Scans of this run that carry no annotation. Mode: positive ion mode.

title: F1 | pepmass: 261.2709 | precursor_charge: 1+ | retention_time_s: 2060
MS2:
155.1166 / 45
171.2109 / 141
215.1340 / 245
217.1091 / 137
218.2729 / 78
243.2055 / 1000
END

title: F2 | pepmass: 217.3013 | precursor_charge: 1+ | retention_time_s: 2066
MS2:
81.0834 / 46
157.0230 / 788
173.1171 / 1000
176.0857 / 315
END

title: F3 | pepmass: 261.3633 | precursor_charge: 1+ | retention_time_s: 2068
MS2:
147.0549 / 111
199.2422 / 120
201.1385 / 275
205.2419 / 347
206.1789 / 76
215.2109 / 383
218.0857 / 149
225.0212 / 61
243.1722 / 1000
END

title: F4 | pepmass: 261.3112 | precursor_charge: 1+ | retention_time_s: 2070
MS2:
145.2416 / 401
215.2415 / 449
243.2109 / 1000
END

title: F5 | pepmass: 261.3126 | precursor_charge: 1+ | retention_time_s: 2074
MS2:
173.1735 / 1000
183.1167 / 302
187.1795 / 166
197.1483 / 354
215.1893 / 228
216.9916 / 68
243.0993 / 545
END

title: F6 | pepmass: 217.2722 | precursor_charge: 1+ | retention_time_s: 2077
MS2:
81.2098 / 646
149.0535 / 323
175.0224 / 511
199.1485 / 1000
END

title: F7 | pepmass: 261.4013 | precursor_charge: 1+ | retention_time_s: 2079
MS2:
185.0211 / 52
201.1783 / 72
203.1783 / 188
215.1795 / 293
233.1173 / 244
243.0849 / 1000
END

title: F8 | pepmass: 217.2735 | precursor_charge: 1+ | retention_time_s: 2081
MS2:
81.0489 / 1000
END

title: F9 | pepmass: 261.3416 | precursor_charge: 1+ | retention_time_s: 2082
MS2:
193.0202 / 54
197.2201 / 224
201.1795 / 472
203.1792 / 70
215.1585 / 635
216.2414 / 110
218.1479 / 122
243.1448 / 1000
END

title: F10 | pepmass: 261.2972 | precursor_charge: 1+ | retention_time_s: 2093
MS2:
187.1794 / 416
227.0847 / 99
243.1300 / 1000
END

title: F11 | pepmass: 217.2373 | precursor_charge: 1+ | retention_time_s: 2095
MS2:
81.1783 / 402
157.1979 / 79
159.0236 / 1000
END

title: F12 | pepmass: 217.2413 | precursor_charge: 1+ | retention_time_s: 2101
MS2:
81.2108 / 949
173.2420 / 759
175.0298 / 1000
END

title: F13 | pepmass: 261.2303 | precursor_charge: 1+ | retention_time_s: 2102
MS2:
173.1480 / 1000
201.1887 / 937
203.1170 / 322
215.0544 / 696
243.0570 / 966
END

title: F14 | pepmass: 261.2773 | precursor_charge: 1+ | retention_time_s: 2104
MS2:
187.2107 / 253
201.1166 / 488
215.2419 / 1000
243.2419 / 216
END

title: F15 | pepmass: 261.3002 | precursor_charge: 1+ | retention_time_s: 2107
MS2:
173.0855 / 1000
189.2416 / 310
199.1483 / 254
215.1477 / 281
243.1237 / 776
END

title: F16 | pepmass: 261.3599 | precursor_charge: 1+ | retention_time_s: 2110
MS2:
199.1513 / 1000
215.2866 / 762
225.3042 / 240
244.0542 / 246
END

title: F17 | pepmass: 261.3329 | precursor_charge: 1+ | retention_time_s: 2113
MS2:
162.0854 / 468
165.1725 / 50
179.0850 / 140
189.1797 / 445
214.2100 / 220
215.2264 / 1000
243.0686 / 326
END

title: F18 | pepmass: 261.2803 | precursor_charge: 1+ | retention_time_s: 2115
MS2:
199.1796 / 1000
215.2632 / 127
225.2109 / 781
228.2075 / 119
243.2109 / 274
END

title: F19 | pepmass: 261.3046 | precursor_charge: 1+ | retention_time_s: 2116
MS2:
199.1469 / 50
201.1485 / 63
214.9608 / 551
215.2464 / 385
243.1444 / 1000
END

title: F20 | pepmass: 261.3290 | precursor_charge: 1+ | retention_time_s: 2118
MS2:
102.2713 / 40
199.2456 / 1000
215.0928 / 970
243.1793 / 502
243.5547 / 609
END

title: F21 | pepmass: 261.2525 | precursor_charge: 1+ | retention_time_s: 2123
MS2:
133.1480 / 57
161.1783 / 105
185.2109 / 292
197.1792 / 399
215.1126 / 1000
243.1166 / 135
END

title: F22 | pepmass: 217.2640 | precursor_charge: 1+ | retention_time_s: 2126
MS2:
81.3015 / 357
91.1975 / 584
171.1797 / 1000
175.2402 / 277
176.9866 / 93
END

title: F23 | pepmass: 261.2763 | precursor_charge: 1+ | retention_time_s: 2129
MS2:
147.1792 / 684
153.1793 / 729
161.1481 / 106
215.1795 / 912
219.2729 / 401
243.1799 / 1000
END

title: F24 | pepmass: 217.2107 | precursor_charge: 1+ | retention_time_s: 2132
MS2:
81.1480 / 1000
148.9915 / 909
193.0860 / 589
END

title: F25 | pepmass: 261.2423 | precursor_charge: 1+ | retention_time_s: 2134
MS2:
197.1793 / 446
201.1171 / 348
215.2107 / 1000
218.2715 / 50
243.0523 / 426
END

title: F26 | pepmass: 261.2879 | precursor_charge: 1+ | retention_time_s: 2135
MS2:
91.0858 / 333
107.9920 / 467
191.1480 / 234
215.1455 / 264
243.1487 / 1000
END

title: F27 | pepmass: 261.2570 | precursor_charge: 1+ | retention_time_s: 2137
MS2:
201.0858 / 195
215.1518 / 452
243.1741 / 1000
END

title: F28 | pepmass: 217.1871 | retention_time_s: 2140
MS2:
81.1788 / 1000
148.0546 / 746
175.1166 / 977
END

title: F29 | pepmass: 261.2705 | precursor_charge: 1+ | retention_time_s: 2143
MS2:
173.1795 / 515
203.1481 / 685
215.1168 / 1000
243.1328 / 545
END

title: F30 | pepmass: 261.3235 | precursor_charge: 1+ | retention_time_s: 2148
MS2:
175.1479 / 1000
200.9283 / 290
242.2093 / 422
243.2017 / 464
END

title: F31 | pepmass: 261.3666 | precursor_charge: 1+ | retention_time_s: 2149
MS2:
173.3045 / 1000
201.3367 / 310
215.1550 / 630
END

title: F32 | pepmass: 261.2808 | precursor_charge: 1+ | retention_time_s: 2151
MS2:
153.0527 / 79
161.1483 / 292
201.1128 / 200
203.1171 / 369
215.0147 / 943
215.2550 / 439
219.2102 / 135
242.2059 / 798
243.0302 / 575
243.2377 / 1000
END

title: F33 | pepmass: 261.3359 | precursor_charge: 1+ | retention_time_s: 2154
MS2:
135.2420 / 1000
201.1163 / 209
243.3047 / 232
END

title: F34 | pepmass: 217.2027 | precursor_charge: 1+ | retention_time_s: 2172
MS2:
81.1375 / 997
91.2317 / 765
175.9920 / 1000
END

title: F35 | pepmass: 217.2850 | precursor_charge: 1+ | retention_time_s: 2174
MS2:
121.2421 / 135
148.9470 / 1000
174.8960 / 81
END

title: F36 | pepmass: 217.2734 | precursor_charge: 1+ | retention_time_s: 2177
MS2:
91.2355 / 62
157.0545 / 1000
END

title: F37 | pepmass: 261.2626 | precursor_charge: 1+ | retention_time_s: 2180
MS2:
133.0861 / 126
186.0854 / 117
187.2108 / 134
191.9598 / 110
201.1889 / 1000
202.9918 / 252
215.1571 / 337
225.0233 / 196
232.8045 / 123
243.1247 / 96
END

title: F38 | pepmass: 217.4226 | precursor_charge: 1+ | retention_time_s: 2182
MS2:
149.0232 / 1000
177.1172 / 728
END

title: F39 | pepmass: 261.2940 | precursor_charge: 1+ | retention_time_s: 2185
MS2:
173.0857 / 632
225.0547 / 403
243.1505 / 1000
END

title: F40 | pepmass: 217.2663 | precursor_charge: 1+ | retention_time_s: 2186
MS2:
81.1359 / 54
81.4275 / 185
91.0803 / 71
199.0852 / 1000
END

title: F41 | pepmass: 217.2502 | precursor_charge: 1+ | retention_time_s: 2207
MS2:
81.0562 / 1000
116.2046 / 45
157.1482 / 508
END

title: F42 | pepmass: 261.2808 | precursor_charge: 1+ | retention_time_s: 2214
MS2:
147.1728 / 46
203.1793 / 976
234.2421 / 1000
END

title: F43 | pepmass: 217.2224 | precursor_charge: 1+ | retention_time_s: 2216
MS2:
149.4924 / 1000
END

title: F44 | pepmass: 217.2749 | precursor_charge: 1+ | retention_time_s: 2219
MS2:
81.0550 / 299
157.1167 / 1000
END

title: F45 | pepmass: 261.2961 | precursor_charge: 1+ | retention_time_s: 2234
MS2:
201.2508 / 514
215.1167 / 567
225.1235 / 1000
243.1800 / 778
END

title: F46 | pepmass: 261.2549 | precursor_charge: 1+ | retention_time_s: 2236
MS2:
133.1164 / 219
192.8678 / 96
199.2105 / 885
201.2107 / 522
216.2051 / 55
217.1168 / 1000
END

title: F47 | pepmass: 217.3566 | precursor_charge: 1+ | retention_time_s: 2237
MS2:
81.0938 / 1000
END

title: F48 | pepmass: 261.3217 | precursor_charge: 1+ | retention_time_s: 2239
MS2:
187.2105 / 781
227.2734 / 825
243.0857 / 1000
END

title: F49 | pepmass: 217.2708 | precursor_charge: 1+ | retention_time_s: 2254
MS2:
81.1661 / 1000
END

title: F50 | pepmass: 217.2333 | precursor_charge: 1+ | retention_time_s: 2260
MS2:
81.1197 / 454
175.9917 / 1000
END

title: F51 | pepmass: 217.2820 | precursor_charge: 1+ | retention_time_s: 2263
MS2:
149.1479 / 1000
END

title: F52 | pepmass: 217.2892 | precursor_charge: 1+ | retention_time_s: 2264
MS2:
81.1780 / 808
91.1474 / 1000
END

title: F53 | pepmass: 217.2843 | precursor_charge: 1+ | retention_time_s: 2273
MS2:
133.9610 / 1000
174.9917 / 931
END

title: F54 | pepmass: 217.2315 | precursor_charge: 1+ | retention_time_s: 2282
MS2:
149.0858 / 1000
END

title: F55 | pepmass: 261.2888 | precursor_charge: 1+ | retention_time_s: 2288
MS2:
159.0856 / 1000
243.1163 / 578
END

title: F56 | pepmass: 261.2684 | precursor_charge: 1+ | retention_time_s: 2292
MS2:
215.2417 / 1000
END

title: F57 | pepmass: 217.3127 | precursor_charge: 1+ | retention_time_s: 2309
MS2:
81.2106 / 1000
148.8957 / 229
157.0852 / 839
END

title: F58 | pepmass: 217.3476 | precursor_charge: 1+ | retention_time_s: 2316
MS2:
81.0719 / 1000
END

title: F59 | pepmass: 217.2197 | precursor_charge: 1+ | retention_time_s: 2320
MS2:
81.1475 / 500
91.1667 / 1000
END

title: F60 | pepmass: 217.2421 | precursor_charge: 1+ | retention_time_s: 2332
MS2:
81.0171 / 112
158.9914 / 1000
END

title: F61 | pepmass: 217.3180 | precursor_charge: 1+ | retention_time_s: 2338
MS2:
81.1672 / 1000
END

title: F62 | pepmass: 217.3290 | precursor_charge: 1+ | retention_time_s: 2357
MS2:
81.1160 / 1000
END

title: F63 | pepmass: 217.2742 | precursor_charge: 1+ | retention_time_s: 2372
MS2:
80.8962 / 173
188.1483 / 1000
END

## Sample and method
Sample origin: Chlosyne lacinia
Preparation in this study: Freeze-dried samples extracted with MeOH:H2O 7:3 with hydrocortisone internal standard; C18 column, water/acetonitrile with 0.1% formic acid gradient; Bruker amaZon SL ion trap, positive mode.
Study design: Plant-insect interaction between Tithonia diversifolia and the butterfly Chlosyne lacinia was profiled by untargeted LC-MS/MS. Extracts of plant leaves and of insect feces, larvae, pupae, butterflies and eggs were compared to follow how plant metabolites are processed.
Run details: material: larvae; method: positive mode, ion trap; extract: methanol:water 7:3
Study: C.lacinia e T. diversifolia
Accession: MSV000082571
